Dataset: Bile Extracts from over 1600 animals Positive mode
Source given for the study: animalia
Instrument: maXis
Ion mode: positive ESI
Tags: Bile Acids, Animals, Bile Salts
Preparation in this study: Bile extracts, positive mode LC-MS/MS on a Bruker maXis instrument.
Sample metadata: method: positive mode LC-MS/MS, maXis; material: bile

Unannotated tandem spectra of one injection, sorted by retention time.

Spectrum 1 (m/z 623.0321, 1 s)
125.990 4
245.934 4
269.936 4
287.944 4
289.945 8
290.931 4
291.940 5
329.960 4
331.952 15
333.949 4
349.966 3
351.956 9
353.956 5
373.966 4
391.972 4
393.967 24
395.973 6
413.976 13
415.972 13
455.987 20
457.983 7
475.993 25
477.986 36
478.983 5
540.005 100
541.006 11
558.016 34
559.020 5
623.034 99

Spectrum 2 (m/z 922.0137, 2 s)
921.870 9
922.006 100

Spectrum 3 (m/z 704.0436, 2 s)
474.978 5
562.025 6
587.258 5
602.029 32
622.030 5
643.860 7
643.914 11
644.010 100
645.017 15

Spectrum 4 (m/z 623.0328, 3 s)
245.936 3
247.932 4
267.939 3
269.936 5
287.944 4
289.940 6
290.927 4
291.933 4
329.959 5
331.954 11
349.967 3
351.959 9
352.939 4
353.950 5
391.971 3
393.970 18
394.971 3
395.963 5
413.976 13
415.974 13
416.952 4
455.987 18
457.985 5
475.995 23
477.911 4
477.990 34
478.992 5
540.006 95
541.010 14
558.017 30
559.021 4
623.032 100

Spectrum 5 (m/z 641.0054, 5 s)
196.032 29
601.951 26
602.020 100
622.000 31

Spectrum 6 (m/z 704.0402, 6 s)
466.186 5
601.923 7
602.018 14
603.034 6
622.039 5
643.768 5
644.013 100
644.953 5
645.007 25

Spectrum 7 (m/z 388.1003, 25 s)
101.017 3
128.945 3
135.076 3
144.105 3
148.922 4
192.951 3
197.010 3
203.046 6
208.001 3
212.070 3
233.039 7
240.048 3
243.042 3
257.037 3
283.068 3
296.988 3
326.065 6
327.067 6
328.024 4
328.055 4
346.069 3
368.059 4
386.080 5
388.098 100

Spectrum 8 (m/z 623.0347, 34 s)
125.987 4
203.989 3
204.980 3
245.938 4
247.932 3
269.928 3
287.952 4
289.935 5
290.926 4
291.937 7
311.941 5
329.952 4
331.951 14
333.002 3
333.961 3
351.961 9
352.944 4
353.951 6
393.969 27
394.977 4
395.962 4
413.976 11
415.974 15
416.939 3
455.984 21
456.990 3
457.969 5
475.997 21
476.999 4
477.988 31
478.993 6
540.005 91
541.010 8
558.019 30
559.025 6
623.035 100

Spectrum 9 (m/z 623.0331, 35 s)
125.989 3
248.973 4
269.936 7
287.952 3
289.946 7
290.918 5
292.924 4
309.949 4
311.942 4
329.959 3
331.949 8
333.942 5
349.962 4
351.953 8
352.948 5
353.946 5
373.960 3
391.971 4
393.969 26
395.945 3
395.970 5
413.979 14
415.969 15
455.987 14
457.987 3
475.988 23
477.991 36
478.987 7
540.006 100
541.005 12
558.018 34
559.027 6
602.021 4
623.029 89

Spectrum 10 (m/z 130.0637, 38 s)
103.051 10
128.048 6
130.063 100

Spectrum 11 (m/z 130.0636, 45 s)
103.051 14
104.049 5
128.051 8
130.062 100

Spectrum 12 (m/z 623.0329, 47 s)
125.991 4
204.977 5
247.932 4
269.938 4
287.947 5
289.943 5
290.936 4
291.939 4
292.927 3
309.950 3
311.944 4
329.961 4
331.951 15
333.948 6
349.965 4
351.961 8
352.942 4
353.954 8
373.963 6
391.975 4
393.972 19
395.970 4
411.985 4
413.977 16
415.974 17
455.990 17
457.982 8
475.992 27
476.988 4
477.988 40
478.990 5
540.005 100
541.007 9
558.017 34
602.029 3
623.033 87
